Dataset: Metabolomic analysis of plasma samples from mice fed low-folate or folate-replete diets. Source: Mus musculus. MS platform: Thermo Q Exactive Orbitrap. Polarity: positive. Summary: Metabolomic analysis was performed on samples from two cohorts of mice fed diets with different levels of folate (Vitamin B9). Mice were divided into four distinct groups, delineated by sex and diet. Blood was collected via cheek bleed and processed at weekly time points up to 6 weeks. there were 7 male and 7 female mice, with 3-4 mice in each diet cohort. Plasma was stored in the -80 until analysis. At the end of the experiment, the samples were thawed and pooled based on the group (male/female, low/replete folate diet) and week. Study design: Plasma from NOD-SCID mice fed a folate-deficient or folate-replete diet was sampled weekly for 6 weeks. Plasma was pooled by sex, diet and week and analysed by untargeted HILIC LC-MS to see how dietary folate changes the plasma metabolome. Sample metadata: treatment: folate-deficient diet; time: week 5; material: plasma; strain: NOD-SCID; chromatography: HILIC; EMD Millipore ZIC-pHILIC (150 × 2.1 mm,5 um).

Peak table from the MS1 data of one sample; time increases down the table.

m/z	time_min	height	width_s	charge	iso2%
580.433	1.80	6.6e5	11	-	-
295.226	1.80	4.5e5	7	-	-
140.011	1.80	3.1e5	9	-	-
510.391	1.80	3.0e5	15	-	-
207.124	1.80	2.6e5	6	-	-
133.101	1.80	2.3e5	10	-	-
566.322	1.82	5.8e5	13	-	-
92.844	1.82	4.7e5	6	-	-
265.180	1.82	4.7e5	6	-	-
104.107	1.82	3.9e5	28	-	-
87.044	1.82	3.9e5	9	-	-
690.562	1.82	3.7e5	10	-	-
87.734	1.82	3.2e5	16	-	-
223.169	1.82	2.3e5	13	-	-
84.506	1.84	5.2e5	28	-	-
416.267	1.84	5.1e5	7	-	-
97.101	1.84	4.5e5	7	-	-
680.423	1.84	4.2e5	10	-	-
221.153	1.84	3.0e5	16	-	-
149.133	1.84	3.0e5	8	-	-
426.357	1.86	7.7e5	13	-	-
80.049	1.86	5.4e5	8	-	-
424.342	1.86	5.4e5	14	-	-
455.296	1.86	4.5e5	20	-	-
398.326	1.86	4.2e5	13	-	-
536.372	1.86	3.8e5	23	-	-
281.140	1.88	6.4e5	14	-	-
504.345	1.88	6.1e5	9	-	-
496.047	1.88	6.0e5	22	-	-
163.075	1.88	5.7e5	10	-	-
520.025	1.88	4.5e5	17	-	-
253.143	1.88	3.6e5	9	-	-
508.376	1.90	7.4e5	10	-	-
480.309	1.90	7.4e5	22	-	-
172.169	1.90	3.0e5	6	-	-
197.154	1.90	3.0e5	9	-	-
524.053	1.90	2.7e5	10	-	-
184.069	1.92	7.2e5	13	-	-
608.386	1.92	7.1e5	12	-	-
175.148	1.92	7.0e5	16	-	-
